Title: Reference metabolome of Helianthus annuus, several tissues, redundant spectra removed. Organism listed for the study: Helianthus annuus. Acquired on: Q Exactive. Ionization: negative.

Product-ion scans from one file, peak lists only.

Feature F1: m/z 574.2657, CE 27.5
strong (>30%): 61.9883
medium (5-30%): 277.1081 297.1169
weak (<5%): 263.1287 189.1288 189.0927 233.1187 149.0610 154.0098 174.0681

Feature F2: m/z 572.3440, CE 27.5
strong (>30%): 61.9883
weak (<5%): 103.0313 222.0846 396.0994 563.7323 281.9703 515.0197

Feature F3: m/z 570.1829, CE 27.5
strong (>30%): 61.9883
medium (5-30%): 59.0138

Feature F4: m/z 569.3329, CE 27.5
strong (>30%): 59.0138
medium (5-30%): 61.9883 171.1026 78.9590
weak (<5%): 152.9959 209.1184 399.1416 109.0297 71.0138 171.0066 207.1021 159.0451 199.0988

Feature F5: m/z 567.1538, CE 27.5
strong (>30%): 116.9286
medium (5-30%): 115.9208 567.1539 99.9258 61.9883 523.1639
weak (<5%): 117.9290 59.0139 481.1526 463.1442 184.9178 96.9601 100.9338 505.1539 531.1318 142.9441

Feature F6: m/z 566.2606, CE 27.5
strong (>30%): 61.9883
medium (5-30%): 481.2566 255.2328 152.9957 78.9590 245.0429 253.2166
weak (<5%): 281.2492 506.3242 191.0556 171.0063 482.2592 445.2961 165.0192 137.0238 70.9991 196.0374

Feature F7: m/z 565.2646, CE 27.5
strong (>30%): 317.2116
medium (5-30%): 61.9883 318.2148 317.1754 317.2486 59.0136 96.9601
weak (<5%): 149.0601 232.1304 143.8635 420.2537 71.0137 99.0446

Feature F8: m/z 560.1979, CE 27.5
strong (>30%): 61.9883 249.1495
medium (5-30%): 191.1077 59.0138 191.0561 122.0375 149.0607 176.0842
weak (<5%): 428.2656 71.0137 248.1420 250.1526 89.0245 189.0920 101.0246 453.2137 192.0595 93.0344

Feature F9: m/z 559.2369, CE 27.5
strong (>30%): 277.1079 281.1216 61.9883
medium (5-30%): 189.1285 233.1181 182.0406 151.0764 171.1179 278.1112 181.0329
weak (<5%): 282.1243 173.0974 69.0346 214.0310 215.1072 59.0138 167.0174 149.0605

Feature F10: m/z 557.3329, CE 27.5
strong (>30%): 557.3348 299.2589 96.9600 59.0137
medium (5-30%): 200.8584 79.9574 99.9259
weak (<5%): 514.1487 549.8810 122.9759 352.1889 73.0294 71.0581

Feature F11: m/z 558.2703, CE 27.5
strong (>30%): 61.9883
weak (<5%): 69.9877

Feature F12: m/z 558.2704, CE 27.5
strong (>30%): 61.9883

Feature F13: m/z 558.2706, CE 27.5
strong (>30%): 61.9883
weak (<5%): 69.6112

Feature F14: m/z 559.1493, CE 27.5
strong (>30%): 96.9601 559.1484 379.0705 79.9574 146.0374 179.0713 164.0479
medium (5-30%): 95.9523 122.9758 161.0608 179.0359 194.0587
weak (<5%): 80.9652 176.0835 209.0816 347.0439 141.9576 380.0736

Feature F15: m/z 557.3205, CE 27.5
strong (>30%): 61.9883
weak (<5%): 255.2327 480.3091

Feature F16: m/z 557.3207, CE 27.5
strong (>30%): 61.9883
weak (<5%): 255.2327

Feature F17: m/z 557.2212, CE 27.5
strong (>30%): 279.1057 277.1079
medium (5-30%): 189.1283 281.1214 180.0249 233.1180 151.0764 280.1101 61.9883 171.1178
weak (<5%): 173.0966 187.1128 181.0326 149.0605 221.0639 278.1115 69.0344 59.0137

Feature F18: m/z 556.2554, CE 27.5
strong (>30%): 61.9883
weak (<5%): 59.0138

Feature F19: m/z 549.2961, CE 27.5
strong (>30%): 96.9601
weak (<5%): 79.9573 78.9590

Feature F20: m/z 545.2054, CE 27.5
strong (>30%): 102.9859
medium (5-30%): 58.9960 163.0069
weak (<5%): 545.2050 191.0561 99.0451 120.9964 164.0478 74.9909 179.0713 103.9900

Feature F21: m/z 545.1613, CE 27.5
strong (>30%): 78.9590 545.1609 196.8947 179.8922 193.9075 115.9207
medium (5-30%): 99.9257 178.8839 194.9156 527.1499 180.9003 116.9285 110.9853 541.1306 167.0114 125.0241 250.9415 169.0140

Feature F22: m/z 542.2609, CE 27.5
strong (>30%): 61.9883
medium (5-30%): 191.0559
weak (<5%): 59.0138 499.2707 93.0345 71.0139

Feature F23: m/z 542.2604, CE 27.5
strong (>30%): 61.9883
weak (<5%): 59.0137 501.2497

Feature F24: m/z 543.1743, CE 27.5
strong (>30%): 96.9601
medium (5-30%): 96.9693 78.9591
weak (<5%): 79.9574 61.9883 283.1548

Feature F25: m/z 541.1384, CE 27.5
strong (>30%): 96.9601 541.1384
medium (5-30%): 356.1264 79.9574
weak (<5%): 341.1029 326.0794 311.0558 181.0507 466.0926 146.0465

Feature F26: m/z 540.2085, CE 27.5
strong (>30%): 164.0716 165.0557 147.0452
medium (5-30%): 150.0324 195.0662 72.0091 327.1081 149.0241 164.0480
weak (<5%): 78.9591 61.9882 96.9598 180.0423 161.0457 166.0585 71.0137 121.0296 87.0084

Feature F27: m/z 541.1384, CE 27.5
strong (>30%): 96.9601 541.1384
medium (5-30%): 356.1264 79.9574
weak (<5%): 341.1029 326.0794 311.0558 181.0507 466.0926 146.0465

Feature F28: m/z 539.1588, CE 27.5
strong (>30%): 102.9859
medium (5-30%): 99.0452 58.9960 163.0070 120.9965 335.2221
weak (<5%): 59.0137 539.1575 213.0918 171.0812 74.9909 247.0788 103.9899 201.0916

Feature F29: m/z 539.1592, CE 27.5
strong (>30%): 102.9860
medium (5-30%): 99.0452 58.9960 163.0070 120.9965 335.2223
weak (<5%): 539.1595 171.0816 213.0920 59.0138 74.9910 247.0791 103.9894 129.0711 215.0718 245.0821

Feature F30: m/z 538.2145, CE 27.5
strong (>30%): 61.9883 59.0138
medium (5-30%): 152.0114
weak (<5%): 108.0216 150.0321 153.0148 165.0549 71.0140 101.0246 389.2193 491.1936 431.2272 89.0245 93.0348 418.1087 400.0981 137.0244 85.0297

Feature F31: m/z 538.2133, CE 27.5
strong (>30%): 61.9883 59.0138
medium (5-30%): 431.2274 227.1652
weak (<5%): 99.0449 389.2180 71.0137 191.0555 155.1078 113.0244 73.0295 85.0294 87.0086 101.0242 371.2069 161.0451 89.0245 128.0350

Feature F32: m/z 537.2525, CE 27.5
strong (>30%): 116.9286
medium (5-30%): 519.2413 99.9258 115.9207 537.2497
weak (<5%): 520.2419 117.9286 463.2527 78.9590 475.2537 533.2228 507.2438 489.2318 115.0037

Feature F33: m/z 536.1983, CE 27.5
strong (>30%): 61.9883 59.0138
medium (5-30%): 429.2117
weak (<5%): 71.0139 369.1918 89.0245 101.0245 330.1422 191.0557 113.0243 387.2015 161.0459 374.1322 85.0295 119.0349 73.0293 243.1219 87.0088

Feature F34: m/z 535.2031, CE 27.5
strong (>30%): 88.9880
medium (5-30%): 61.9883 60.9930 283.1548 473.1300
weak (<5%): 221.0449 311.0762 59.0137 89.0246 191.0555 445.2040 87.0086 71.0139 122.0374 535.2048 72.9933 88.0039 135.0454

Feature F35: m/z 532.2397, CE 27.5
strong (>30%): 61.9883
medium (5-30%): 447.1336 59.0138 78.9591
weak (<5%): 149.0005 459.2735 448.1371 71.0137 149.0605 71.0083 248.1397 179.0718 183.0296 164.0473 490.3488 85.0294 285.0755 101.0244

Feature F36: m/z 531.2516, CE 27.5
strong (>30%): 247.1338 174.0685
medium (5-30%): 189.0921 149.0608 171.0817 59.0138 159.0452 177.0917 261.1129 233.1186 173.0607 161.0603 135.0455 162.0686 203.0711 232.1098 61.9883 122.0374

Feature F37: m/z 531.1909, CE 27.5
strong (>30%): 443.1741 280.1137
medium (5-30%): 96.9601 182.0405 281.1211 531.1902 444.1769 59.0138 181.0326 195.0490
weak (<5%): 191.0563 279.1057 71.0138 231.0848 93.0346 101.0242 73.0295 196.0197

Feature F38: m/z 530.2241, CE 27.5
strong (>30%): 61.9883 59.0138
medium (5-30%): 293.2117 294.2155
weak (<5%): 171.1030 253.0924 276.2052 275.2026 71.0139 101.0245 89.0247 423.2402 254.0982 113.0246 381.2289 85.0295 172.1065 73.0294

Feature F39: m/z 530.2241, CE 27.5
strong (>30%): 61.9883
medium (5-30%): 59.0138
weak (<5%): 71.0138 293.2124 149.0611 101.0246 113.0247 294.2169 381.2291 89.0245 263.1292 93.0345 264.1334 122.0374 191.0560

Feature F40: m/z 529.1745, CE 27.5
strong (>30%): 120.9965
medium (5-30%): 191.0560 529.1734 59.0138
weak (<5%): 99.0453 497.1491 514.2547 85.0295 93.0346 102.9862 189.0919 263.1287 485.2388 61.9882 149.0610 331.1905 71.0139

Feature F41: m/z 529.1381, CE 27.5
strong (>30%): 529.1381 146.0374 96.9601 179.0713 349.0596 164.0479 79.9573
medium (5-30%): 122.9758 161.0608 95.9523
weak (<5%): 80.9652 149.0242 163.0400 145.0293 147.0452 177.0555 350.0631 98.9561

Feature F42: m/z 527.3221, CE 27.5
strong (>30%): 88.9880
medium (5-30%): 60.9931
weak (<5%): 437.3280 59.0138 81.0346 61.9884 409.3116 98.9560 152.9965 253.1691 391.4109

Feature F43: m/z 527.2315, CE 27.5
strong (>30%): 116.9286
medium (5-30%): 99.9257 61.9882
weak (<5%): 117.9288 242.2825 63.9849 167.0852 198.0763 157.8726 219.9491

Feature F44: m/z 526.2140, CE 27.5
strong (>30%): 61.9883
weak (<5%): 144.0459 96.9601 167.0354

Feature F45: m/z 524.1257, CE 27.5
strong (>30%): 61.9883
weak (<5%): 167.0349

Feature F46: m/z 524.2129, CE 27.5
strong (>30%): 146.0459 102.0561 128.0354
weak (<5%): 147.0493 524.2161

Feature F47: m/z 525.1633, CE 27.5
strong (>30%): 96.9601
medium (5-30%): 96.9694 78.9590 61.9883
weak (<5%): 79.9574 71.0138 59.0137 525.1668 176.0837 191.0557

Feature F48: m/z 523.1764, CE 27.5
strong (>30%): 523.1766 78.9590 196.8948 193.9075 179.8922 115.9207
medium (5-30%): 194.9158 99.9257 178.8840 116.9287 110.9852 180.9006 411.1840
weak (<5%): 255.2326 249.9342 266.9359 164.9958 248.9262

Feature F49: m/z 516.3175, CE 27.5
strong (>30%): 61.9883
medium (5-30%): 409.3326 125.0606
weak (<5%): 152.9964 277.2175 410.3368 116.9284 391.3237

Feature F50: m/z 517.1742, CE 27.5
strong (>30%): 120.9965
medium (5-30%): 59.0138
weak (<5%): 517.1711 71.0138 73.0294 121.9997 89.0244

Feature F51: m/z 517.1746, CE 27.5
strong (>30%): 120.9965
medium (5-30%): 517.1754 59.0138 499.1635
weak (<5%): 99.0453 487.1628 306.0763 71.0140

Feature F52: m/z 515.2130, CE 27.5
strong (>30%): 267.1599 122.0373
medium (5-30%): 149.0609 411.2015 266.1538 191.1074 471.2243
weak (<5%): 268.1637 267.1310 85.0295 59.0134 112.1000 407.8556 337.9701 163.9843 142.0801

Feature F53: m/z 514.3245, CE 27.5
strong (>30%): 61.9883

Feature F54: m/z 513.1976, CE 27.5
strong (>30%): 351.2174
medium (5-30%): 265.1440 352.2218 118.9808
weak (<5%): 122.0375 59.0138 96.9602 149.0607 61.9882 191.0564 176.0840 513.2045 93.0348 193.0870 229.1231 469.2029 191.1078 409.1853

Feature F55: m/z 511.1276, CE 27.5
strong (>30%): 96.9601 511.1270
medium (5-30%): 167.0349 152.0115 108.0218 79.9574
weak (<5%): 326.1165 311.0924 123.0453 296.0688 191.0560 59.0138 151.0402 61.9883 133.0297 168.0384 146.0462

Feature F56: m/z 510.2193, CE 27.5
strong (>30%): 61.9883

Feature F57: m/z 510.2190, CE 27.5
strong (>30%): 61.9883
weak (<5%): 80.9168 59.0137 78.9189

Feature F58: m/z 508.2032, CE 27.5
strong (>30%): 61.9883

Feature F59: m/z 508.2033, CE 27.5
strong (>30%): 61.9883
weak (<5%): 69.3733

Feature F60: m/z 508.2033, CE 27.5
strong (>30%): 61.9883
weak (<5%): 164.0480 96.9600 179.0713 165.0516 146.0463 59.0137 180.0748

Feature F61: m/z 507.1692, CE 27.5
strong (>30%): 102.9860
medium (5-30%): 99.0452 58.9960 96.9601 120.9965 163.0071
weak (<5%): 59.0138 243.1023 199.1127 74.9910 231.1022 169.1025 78.9590 103.9894 191.0560 71.0138

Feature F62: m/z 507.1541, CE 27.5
strong (>30%): 61.9883 507.1540 313.0748
medium (5-30%): 344.0929 230.0250 229.0172 243.0330 59.0138 215.0020 80.9652
weak (<5%): 79.9573 164.0479 201.9943 314.0774 96.9602 71.0139 216.0089 329.0701

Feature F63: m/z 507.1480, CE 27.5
strong (>30%): 68.9957 112.9857
medium (5-30%): 96.9601 419.2433
weak (<5%): 59.0138 71.0138 87.0088 101.0245 191.0561 96.9697 345.2060 89.0244 190.1000 85.0296 102.9859 113.0246 229.0870 115.9207

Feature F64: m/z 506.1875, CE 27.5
strong (>30%): 61.9883
weak (<5%): 284.1589

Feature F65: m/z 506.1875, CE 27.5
strong (>30%): 61.9883
weak (<5%): 284.1589

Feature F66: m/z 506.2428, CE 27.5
strong (>30%): 61.9882 77.0629 141.0693
medium (5-30%): 119.1224 59.9646

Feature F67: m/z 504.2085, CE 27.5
strong (>30%): 61.9883
medium (5-30%): 59.0138
weak (<5%): 96.9603 94.9811

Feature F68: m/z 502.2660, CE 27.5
strong (>30%): 61.9883
medium (5-30%): 305.2481
weak (<5%): 277.2174 78.9591 152.9956 196.0392

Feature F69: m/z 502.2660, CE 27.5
strong (>30%): 61.9883
medium (5-30%): 277.2169 152.9955 78.9588
weak (<5%): 78.0167 231.7536

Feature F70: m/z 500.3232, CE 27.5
strong (>30%): 61.9883
medium (5-30%): 393.3370

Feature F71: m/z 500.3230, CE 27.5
strong (>30%): 61.9883
medium (5-30%): 437.3271 81.0345
weak (<5%): 125.0246 57.0345 438.3304 83.0140

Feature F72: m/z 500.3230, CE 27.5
strong (>30%): 61.9883
weak (<5%): 393.3381 125.0608

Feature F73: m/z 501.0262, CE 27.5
strong (>30%): 217.0029 59.0138 359.0146 201.0255
medium (5-30%): 174.9924 360.0171
weak (<5%): 157.0355 343.0389 202.0275 218.0059 132.9824 72.9931 292.9632 61.9883

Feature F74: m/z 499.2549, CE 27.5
strong (>30%): 59.0138
